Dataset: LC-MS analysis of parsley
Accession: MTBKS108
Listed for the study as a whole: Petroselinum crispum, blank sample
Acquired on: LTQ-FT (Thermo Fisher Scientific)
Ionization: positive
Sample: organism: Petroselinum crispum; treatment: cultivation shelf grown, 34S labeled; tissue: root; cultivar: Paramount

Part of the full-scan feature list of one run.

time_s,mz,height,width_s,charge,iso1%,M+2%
5223,517.349,3.2e4,26,-,-,-
5223,483.070,3.2e4,28,-,-,-
5223,584.393,3.2e4,21,-,-,-
5223,575.383,3.2e4,16,-,-,-
5223,997.607,3.0e4,20,1,61,-
5223,615.789,3.0e4,24,-,-,-
5223,480.490,3.0e4,28,-,-,-
5223,714.521,2.9e4,21,-,-,-
5223,864.579,2.8e4,19,-,-,-
5223,273.104,2.7e4,19,-,-,-
5223,519.585,2.7e4,26,-,-,-
5223,482.100,2.5e4,28,-,-,-
5223,592.390,2.5e4,24,-,-,-
5223,599.354,2.4e4,19,-,-,-
5223,445.629,2.3e4,30,-,-,-
5223,371.238,2.3e4,24,-,-,-
5223,450.504,2.3e4,28,-,-,-
5223,1454.026,2.2e4,13,1,96,-
5223,439.338,2.1e4,28,-,-,-
5223,561.632,2.1e4,21,-,-,-
5223,479.849,2.1e4,28,-,-,-
5223,971.656,2.1e4,13,-,-,-
5223,405.244,1.9e4,34,-,-,-
5223,757.534,1.8e4,24,-,-,-
5223,1118.860,1.8e4,24,-,-,-
5223,988.599,1.8e4,19,-,-,-
5223,757.525,1.7e4,26,-,-,-
5223,536.283,1.7e4,17,-,-,-
5225,931.668,1.0e5,21,1,61,40
5225,1193.845,8.9e4,16,1,85,35
5225,804.562,8.5e4,26,1,65,-
5225,544.368,8.1e4,22,-,-,-
5225,495.255,6.8e4,18,1,51,-
5225,709.476,6.8e4,23,1,46,-
5225,768.520,6.7e4,16,1,56,-
5225,833.556,6.6e4,24,1,67,-
5225,709.482,5.6e4,24,1,56,-
5225,1120.602,5.3e4,26,-,-,-
5225,519.210,4.7e4,28,2,44,-
5225,1122.350,4.6e4,26,-,-,-
5225,1127.626,4.2e4,26,-,-,-
5225,803.546,4.0e4,19,-,-,-
5225,1381.071,3.8e4,14,-,-,-
5225,1125.862,3.5e4,26,-,-,-
5225,599.408,3.0e4,22,-,-,-
5225,520.462,3.0e4,24,2,56,-
5225,1065.720,3.0e4,21,1,95,-
5225,517.344,3.0e4,26,-,-,-
5225,560.756,2.8e4,26,-,-,-
5225,518.089,2.6e4,26,2,66,-
5225,632.414,2.6e4,21,-,-,-
5225,767.525,2.5e4,21,-,-,-
5225,518.835,2.4e4,30,-,-,-
5225,697.503,2.3e4,24,-,-,-
5225,687.424,2.3e4,21,-,-,-
5225,681.508,2.2e4,22,-,-,-
5225,631.383,2.2e4,22,-,-,-
5225,518.960,2.1e4,26,-,-,-
5225,750.983,2.1e4,22,-,-,-
5225,743.508,2.1e4,24,-,-,-
5225,612.396,2.1e4,24,-,-,-
5225,486.322,2.0e4,30,-,-,-
5225,1057.715,2.0e4,14,-,-,-
5225,343.207,1.9e4,24,-,-,-
5225,563.370,1.9e4,18,-,-,-
5225,501.339,1.8e4,19,-,-,-
5225,518.711,1.8e4,24,-,-,-
5225,611.602,1.8e4,24,-,-,-
5225,837.207,1.7e4,30,-,-,-
5225,469.349,1.7e4,16,-,-,-
5226,785.534,1.1e5,19,-,-,-
5226,629.403,9.4e4,26,1,52,-
5226,895.647,9.1e4,21,1,63,-
5226,969.621,8.4e4,22,1,68,-
5226,969.637,8.3e4,22,1,90,24
5226,599.372,7.7e4,14,1,33,-
5226,581.547,7.0e4,19,-,-,-
5226,302.213,6.9e4,26,-,-,-
5226,745.497,6.5e4,22,1,74,-
5226,750.200,6.3e4,24,-,-,-
5226,748.639,5.2e4,22,-,-,-
5226,969.586,5.2e4,18,1,69,-
5226,694.503,4.6e4,26,1,43,-
5226,560.320,4.6e4,26,-,-,-
5226,1124.103,4.6e4,26,-,-,-
5226,969.726,4.5e4,22,1,70,-
5226,710.482,4.0e4,22,-,-,-
5226,381.010,4.0e4,19,-,-,-
5226,502.236,4.0e4,21,-,-,-
5226,612.644,3.9e4,28,-,-,-
5226,526.356,3.8e4,13,1,55,-
5226,562.070,3.7e4,24,-,-,-
5226,1006.706,3.5e4,19,-,-,-
5226,951.628,3.5e4,22,1,72,-
5226,1101.746,3.4e4,16,1,104,-
5226,846.065,3.4e4,28,-,-,-
5226,768.478,3.3e4,26,1,63,-
5226,481.777,3.2e4,22,-,-,-
5226,768.567,3.1e4,22,1,64,-
5226,699.519,3.1e4,28,-,-,-
5226,428.261,3.0e4,21,-,-,-
5226,145.507,2.9e4,24,-,-,-
5226,501.282,2.7e4,22,-,-,-
5226,856.575,2.5e4,24,1,83,-
5226,516.972,2.5e4,28,-,-,-
5226,613.689,2.3e4,26,-,-,-
5226,516.230,2.1e4,24,-,-,-
5226,596.392,2.0e4,19,-,-,-
5226,963.526,1.9e4,24,-,-,-
5226,725.499,1.9e4,21,-,-,-
5226,380.239,1.9e4,25,-,-,-
5226,1252.887,1.9e4,18,1,87,-
5226,448.538,1.7e4,26,-,-,-
5226,483.329,1.7e4,6,-,-,-
5226,394.615,1.7e4,16,-,-,-
5226,987.740,1.6e4,21,-,-,-
5228,325.229,1.1e5,26,1,26,-
5228,1083.732,9.7e4,19,-,-,-
5228,673.493,9.6e4,24,-,-,-
5228,555.365,9.4e4,24,-,-,-
5228,613.840,8.2e4,19,-,-,-
5228,962.238,8.1e4,24,-,-,-
5228,658.430,8.1e4,24,1,35,-
5228,964.818,7.9e4,26,-,-,-
5228,581.531,7.1e4,16,-,-,-
5228,526.149,6.6e4,11,-,-,-
5228,690.563,6.5e4,18,-,-,-
5228,649.944,6.3e4,18,-,-,-
5228,561.194,5.8e4,26,-,-,-
5228,959.672,5.8e4,28,-,-,-
5228,967.412,5.4e4,24,-,-,-
5228,747.085,5.2e4,24,-,-,-
5228,480.399,5.2e4,16,-,-,-
5228,713.441,5.0e4,22,1,63,-
5228,409.232,4.1e4,21,-,-,-
5228,284.198,4.0e4,24,-,-,-
5228,987.647,4.0e4,19,1,77,-
5228,441.969,3.9e4,16,-,-,-
5228,745.467,3.7e4,19,1,55,-
5228,1104.875,3.6e4,14,-,-,-
5228,745.549,3.5e4,13,1,43,-
5228,987.658,3.5e4,24,-,-,-
5228,849.916,3.2e4,14,-,-,-
5228,647.414,3.1e4,30,-,-,-
5228,481.133,3.0e4,26,-,-,-
5228,571.397,3.0e4,24,-,-,-
5228,1343.868,3.0e4,26,-,-,-
5228,1353.982,2.9e4,21,-,-,-
5228,449.322,2.9e4,24,-,-,-
5228,520.336,2.8e4,26,-,-,-
5228,445.255,2.8e4,24,-,-,-
5228,920.740,2.8e4,14,-,-,-
5228,966.113,2.7e4,26,-,-,-
5228,841.515,2.7e4,21,1,83,-
5228,517.964,2.6e4,26,2,97,-
5228,786.521,2.6e4,24,-,-,-
5228,1348.903,2.5e4,21,-,-,-
5228,372.234,2.5e4,28,-,-,-
5228,751.767,2.5e4,22,-,-,-
5228,610.565,2.4e4,26,-,-,-
5228,519.960,2.4e4,24,-,-,-
5228,695.430,2.3e4,19,-,-,-
5228,987.595,2.2e4,22,-,-,-
5228,483.720,2.1e4,24,-,-,-
5228,1137.814,2.0e4,10,-,-,-
5228,960.953,2.0e4,21,-,-,-
5228,670.430,1.9e4,8,-,-,-
5228,913.603,1.9e4,25,-,-,-
5228,760.510,1.8e4,24,-,-,-
5228,727.751,1.8e4,26,-,-,-
5229,614.403,8.8e4,26,3,66,-
5229,485.319,5.8e4,28,-,-,-
5229,339.212,5.6e4,28,-,-,-
5229,411.307,4.8e4,26,-,-,-
5229,692.495,4.4e4,22,-,-,-
5229,987.631,4.3e4,26,1,73,-
5229,615.407,4.0e4,22,-,-,-
5229,452.334,3.8e4,32,-,-,-
5229,727.551,2.6e4,22,-,-,-
5229,381.005,2.6e4,21,-,-,-
5229,727.564,2.6e4,21,1,65,-
5229,561.376,2.4e4,17,-,-,-
5229,901.602,2.4e4,16,-,-,-
5229,952.620,2.3e4,22,-,-,-
5229,1129.396,2.0e4,28,-,-,-
5229,375.234,2.0e4,26,-,-,-
5229,512.297,1.8e4,28,-,-,-
5229,727.592,1.7e4,17,-,-,-
5229,727.578,1.7e4,16,-,-,-
5229,480.704,1.7e4,30,-,-,-
5229,521.089,1.7e4,26,-,-,-
5231,526.165,6.3e4,6,-,-,-
5231,591.387,5.5e4,26,-,-,-
5231,611.392,5.2e4,24,-,-,-
5231,480.413,5.1e4,13,-,-,-
5231,1039.805,5.1e4,30,1,70,-
5231,745.489,4.2e4,30,1,75,-
5231,409.243,3.9e4,21,-,-,-
5231,736.623,3.8e4,17,-,-,-
5231,502.249,3.4e4,14,-,-,-
5231,369.223,3.4e4,32,-,-,-
5231,381.020,3.3e4,19,-,-,-
5231,789.237,3.3e4,17,-,-,-
5231,488.355,3.0e4,13,-,-,-
5231,331.207,2.8e4,30,-,-,-
5231,791.556,2.6e4,22,-,-,-
5231,786.511,2.1e4,28,-,-,-
5231,1057.817,2.0e4,11,-,-,-
5231,865.582,1.8e4,14,-,-,-
5231,499.324,1.7e4,13,-,-,-
5231,516.848,1.6e4,11,-,-,-
5232,526.358,2.5e4,12,-,-,-
5232,472.275,2.1e4,10,-,-,-
5232,857.674,1.8e4,24,-,-,-
5232,604.480,1.6e4,12,-,-,-
5234,769.505,2.8e4,10,-,-,-
5234,526.384,1.6e4,7,-,-,-
5236,374.234,6.7e4,16,-,-,-
5236,519.350,3.5e4,16,1,33,-
5236,396.232,2.0e4,18,-,-,-
5237,856.671,3.8e4,20,-,-,-
5237,581.556,3.1e4,14,-,-,-
5237,552.478,2.9e4,14,-,-,-
5237,863.554,2.9e4,14,1,68,-
5237,649.973,2.8e4,9,-,-,-
5237,319.192,1.6e4,13,-,-,-
5239,815.643,5.0e4,25,1,58,-
5239,259.170,4.8e4,20,-,-,-
5239,603.371,2.0e4,17,-,-,-
5239,379.206,1.8e4,18,-,-,-
5241,917.564,3.3e4,15,1,62,23
5241,463.283,2.7e4,16,-,-,-
5241,899.553,2.3e4,14,1,65,-
5245,424.271,4.3e4,16,-,-,-
5247,675.392,5.9e4,15,1,29,7
5247,657.382,5.1e4,15,1,35,-
5247,447.255,2.5e4,17,-,-,-
5249,373.202,8.0e4,20,1,15,-
5249,923.445,6.7e4,13,1,40,-
5249,415.213,6.3e4,20,1,15,-
5249,535.304,3.6e4,17,1,21,-
5249,918.489,3.6e4,13,1,41,-
5249,482.277,3.5e4,19,1,22,-
5249,611.230,2.8e4,15,1,33,-
5249,939.420,1.7e4,13,1,42,-
5251,355.192,3.1e4,22,1,15,-
5254,327.272,5.7e4,39,-,-,-
5261,522.285,7.2e4,29,1,15,-
5265,451.286,1.8e4,16,1,24,-
5268,442.193,2.8e4,12,-,-,-
5268,401.179,1.7e4,9,-,-,-
5270,357.244,1.8e4,20,-,-,-
5275,875.367,9.9e4,27,-,-,-
5275,401.203,3.6e4,14,1,21,-
5275,647.283,3.2e4,20,2,84,-
5277,859.392,1.2e5,25,1,33,6
5277,655.270,7.2e4,18,2,62,-
5277,864.372,4.2e4,16,2,90,-
5277,464.266,3.1e4,20,1,19,-
5277,272.077,2.6e4,20,1,9,-
5277,856.384,2.1e4,20,2,102,-
5279,489.262,7.1e4,25,1,19,-
5279,419.199,5.6e4,25,1,22,-
5279,401.179,2.6e4,16,1,28,-
5279,446.168,2.1e4,25,2,45,-
5279,447.168,1.9e4,25,2,40,-
5286,876.370,3.1e4,27,-,-,-
5286,555.158,2.3e4,34,-,-,-
5290,284.202,4.3e4,25,-,-,-
5297,341.252,1.7e4,139,1,15,-
5326,361.214,1.9e4,27,1,14,-
5326,501.302,1.6e4,24,1,28,-
5328,277.144,9.2e4,22,1,12,-
5328,489.375,3.1e4,14,1,26,5
5328,808.631,2.0e4,22,1,38,10
5330,506.326,7.5e4,24,1,17,2
5330,574.320,3.4e4,29,1,15,-
5333,518.324,1.8e4,32,1,17,-
5338,534.298,2.0e4,34,1,19,8
5342,840.432,3.0e4,17,1,38,-
5358,344.223,5.6e4,18,1,15,-
5358,515.281,5.1e4,20,1,25,3
5358,291.123,4.2e4,18,1,10,-
5358,468.310,1.6e4,23,1,14,-
5363,825.374,2.4e4,15,1,36,9
5363,412.197,1.8e4,20,1,14,-
5365,282.280,1.8e4,15,-,-,-
5376,396.276,2.5e4,18,1,17,-
5383,282.280,2.1e4,29,-,-,-
5397,419.208,8.1e4,21,1,16,1
5399,410.174,2.3e4,19,1,15,4
5402,810.420,1.9e4,26,-,-,-
5410,235.170,2.2e4,11,-,-,-
5413,193.086,2.2e4,8,-,-,-
5418,235.170,3.7e4,14,1,9,-
5418,352.249,3.2e4,22,1,14,-
5420,784.573,9.2e4,547,-,-,-
5420,373.178,4.2e4,22,1,15,5
5420,357.204,3.8e4,22,1,15,-
5420,419.291,2.9e4,22,1,19,-
5420,366.264,2.1e4,24,1,19,-
5420,302.212,1.8e4,21,1,15,-
5427,194.089,1.6e4,14,-,-,-
5433,385.165,2.2e4,23,1,21,-
5433,1069.835,2.1e4,21,1,72,21
5433,757.521,1.9e4,40,-,-,-
5438,756.557,2.6e4,371,-,-,-
5440,840.426,4.1e4,19,1,40,10
5455,523.302,4.4e4,18,1,20,-
5457,617.433,4.5e4,15,1,26,4
5457,282.280,3.7e4,23,1,13,-
5465,302.212,8.3e4,21,1,14,-
5465,614.498,7.7e4,21,1,36,4
5465,284.201,7.2e4,21,1,15,-
5465,573.472,3.6e4,18,1,28,4
5465,544.381,2.9e4,16,1,26,-
5465,503.354,2.3e4,16,1,20,-
5473,295.228,1.8e4,18,1,12,-
5476,824.421,3.1e4,16,1,27,-
5481,286.217,4.5e4,21,1,13,-
5489,810.420,2.7e4,19,1,35,-
5500,473.255,4.4e4,22,1,17,2
5505,282.280,3.2e4,19,1,12,-
5511,436.197,4.0e4,19,1,12,-
5511,354.320,1.8e4,226,-,-,-
5519,380.244,2.2e4,22,1,13,-
5519,394.260,2.0e4,19,1,13,-
5543,536.267,3.4e4,16,1,20,-
5543,505.224,2.4e4,16,1,17,-
5546,273.186,2.4e4,16,1,14,-
5556,674.520,1.1e5,18,1,43,4
5556,362.234,6.2e4,21,1,12,-
5561,259.170,1.8e4,19,1,16,-
5567,345.207,4.7e4,21,1,15,-
5567,303.196,2.7e4,16,1,13,-
5567,386.234,2.5e4,19,1,15,-
5575,473.255,4.3e4,22,1,18,-
5583,378.191,2.1e4,16,1,10,-
5586,327.272,8.9e4,156,-,-,-
5597,327.272,8.0e4,22,-,-,-
5610,413.158,9.9e4,22,1,15,-
5610,193.086,8.4e4,22,1,7,-
5610,422.218,7.2e4,27,1,18,1
5610,408.203,6.9e4,22,1,17,-
5610,475.245,5.4e4,22,1,17,1
5610,436.234,2.3e4,24,1,17,-
5610,803.328,1.7e4,16,1,34,9
5621,826.414,1.1e5,19,1,39,5
5626,827.389,8.5e4,19,1,40,5
5626,382.260,7.3e4,21,1,15,-
5626,403.189,5.3e4,19,1,15,3
5626,396.276,4.5e4,19,1,13,-
5626,387.215,2.7e4,16,1,14,-
5629,663.328,1.8e4,21,2,66,-
5637,391.265,1.8e4,19,-,-,-
5648,287.201,2.3e4,19,1,13,-
5683,477.157,2.6e4,19,1,15,-
5696,527.354,1.1e5,15,1,32,3
5696,467.332,7.8e4,15,1,28,2
5696,628.402,6.5e4,15,1,32,4
5696,587.376,3.9e4,15,1,29,4
5696,285.186,3.5e4,18,1,13,-
5696,284.202,2.0e4,20,1,14,-
5696,568.381,1.9e4,15,1,26,-
5696,555.462,1.8e4,20,1,23,-
5696,509.344,1.7e4,15,1,27,-
5706,505.318,1.8e4,18,1,20,-
5706,447.231,1.6e4,18,1,18,-
5709,391.264,8.1e4,18,1,24,2
5725,355.155,4.4e4,21,1,13,-
5727,359.223,2.3e4,23,1,17,-
5730,243.175,2.6e4,10,-,-,-
5730,507.167,1.7e4,15,1,18,-
5732,366.191,4.6e4,20,1,12,-
5732,205.195,3.3e4,20,-,-,-
5737,527.354,6.0e4,15,1,25,3
5737,243.175,3.9e4,13,1,13,-
5740,485.343,2.1e4,18,1,28,-
5742,205.195,3.2e4,18,1,12,-
5776,327.272,9.8e4,171,-,-,-
5787,485.343,5.9e4,18,1,28,3
5787,527.354,5.0e4,15,1,23,3
5787,467.332,3.3e4,18,1,24,4
5787,284.202,2.4e4,20,1,15,-
5787,555.461,1.9e4,28,1,25,-
5792,340.249,1.7e4,20,-,-,-
5813,292.228,2.0e4,57,1,12,-
5823,327.272,1.0e5,64,1,15,-
5823,667.610,7.7e4,23,1,7,2
5823,644.594,4.7e4,23,1,8,-
5823,653.575,4.4e4,23,1,29,5
5826,329.248,1.1e5,18,1,18,1
5826,937.869,5.3e4,15,1,50,14
5826,639.559,5.2e4,45,1,22,-
5826,601.404,2.1e4,26,1,30,-
5826,327.233,1.9e4,20,1,14,19
5826,331.228,1.8e4,20,1,14,-
5836,615.444,2.3e4,12,1,30,-
5840,603.418,2.1e4,15,1,29,6
5843,287.201,3.8e4,12,1,15,-
